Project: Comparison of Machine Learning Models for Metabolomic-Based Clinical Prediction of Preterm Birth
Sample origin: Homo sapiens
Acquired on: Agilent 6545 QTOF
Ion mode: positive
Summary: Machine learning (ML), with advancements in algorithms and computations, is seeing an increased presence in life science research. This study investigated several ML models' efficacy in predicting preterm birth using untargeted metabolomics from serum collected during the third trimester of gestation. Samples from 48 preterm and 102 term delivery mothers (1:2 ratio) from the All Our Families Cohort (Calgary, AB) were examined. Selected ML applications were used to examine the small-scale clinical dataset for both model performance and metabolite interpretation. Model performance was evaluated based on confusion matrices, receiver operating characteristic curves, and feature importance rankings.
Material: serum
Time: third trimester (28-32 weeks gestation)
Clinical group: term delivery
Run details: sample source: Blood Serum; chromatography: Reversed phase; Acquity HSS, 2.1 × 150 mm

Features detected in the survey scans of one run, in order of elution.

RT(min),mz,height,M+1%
4.46,193.084,1.3e3,-
4.46,275.136,2.3e3,-
4.46,892.512,1.4e3,-
4.47,465.193,1.7e3,-
4.47,258.131,1.0e3,-
4.47,476.304,1.7e3,-
4.47,68.993,1.7e3,-
4.47,562.313,6.6e2,-
4.48,874.502,3.2e3,48
4.48,514.306,1.3e3,-
4.48,257.099,1.0e3,-
4.48,808.830,8.8e2,81
4.48,483.286,6.9e2,53
4.49,505.272,8.0e2,-
4.49,408.227,5.6e2,-
4.49,254.174,1.4e3,-
4.50,174.128,2.6e3,-
4.50,267.120,2.2e3,18
4.50,511.287,9.9e2,-
4.50,341.216,7.7e2,-
4.50,179.068,7.7e2,-
4.50,331.171,6.9e2,-
4.50,407.224,2.6e3,-
4.50,848.487,1.6e3,46
4.51,185.128,3.2e3,-
4.51,254.136,1.9e3,-
4.51,241.104,1.9e3,-
4.51,530.824,9.6e2,36
4.51,344.194,8.4e2,-
4.51,232.153,6.7e2,-
4.51,927.528,6.5e2,-
4.51,175.077,9.4e2,-
4.52,258.242,6.9e2,-
4.52,494.275,6.3e2,-
4.52,242.091,5.2e2,-
4.52,156.081,3.0e3,-
4.52,541.815,7.7e2,84
4.53,172.097,1.1e3,-
4.53,960.556,6.0e2,-
4.53,568.790,5.6e2,-
4.54,986.572,1.3e3,-
4.54,531.325,7.9e2,-
4.54,561.811,1.2e3,-
4.54,560.807,6.5e2,78
4.54,694.379,6.0e2,-
4.54,774.449,5.2e2,-
4.55,566.330,3.7e3,33
4.55,552.807,1.5e3,75
4.55,192.100,1.4e3,-
4.55,857.487,7.7e2,67
4.55,731.408,6.6e2,57
4.55,495.240,2.8e3,24
4.55,608.340,2.0e3,-
4.55,166.086,7.8e2,-
4.55,666.381,6.3e2,54
4.55,549.808,5.5e2,-
4.55,289.160,5.1e2,-
4.56,565.282,7.3e2,-
4.56,227.052,5.5e2,-
4.56,301.152,5.2e2,-
4.56,229.105,1.1e3,-
4.56,269.099,9.2e2,-
4.56,152.070,6.0e2,-
4.56,120.081,5.8e2,-
4.56,597.850,5.3e2,-
4.56,252.084,5.2e2,-
4.57,210.110,3.1e3,-
4.57,985.570,2.0e3,-
4.57,959.554,1.1e3,-
4.57,170.118,6.8e2,-
4.57,386.204,2.9e3,17
4.57,248.126,1.5e3,-
4.57,253.141,7.4e2,-
4.57,714.529,7.2e2,76
4.58,313.664,8.6e2,51
4.58,617.847,7.9e2,-
4.59,294.690,1.4e3,33
4.59,224.128,1.2e3,-
4.59,608.842,1.1e3,73
4.59,586.358,9.2e2,65
4.59,476.268,5.7e2,-
4.59,295.115,5.2e2,-
4.59,358.209,1.2e3,-
4.59,421.203,7.0e2,-
4.60,239.125,3.6e3,11
4.60,225.110,1.2e3,-
4.60,714.363,6.5e2,89
4.60,283.164,5.6e2,-
4.60,857.232,5.5e2,-
4.60,217.143,5.4e2,-
4.60,605.342,5.3e2,-
4.61,212.072,8.3e2,-
4.61,199.131,1.9e3,-
4.61,617.345,1.3e3,-
4.61,520.331,8.4e2,-
4.61,460.734,8.3e2,56
4.61,413.226,6.2e2,-
4.61,777.448,5.6e2,-
4.61,559.813,5.3e2,-
4.62,347.167,2.5e3,15
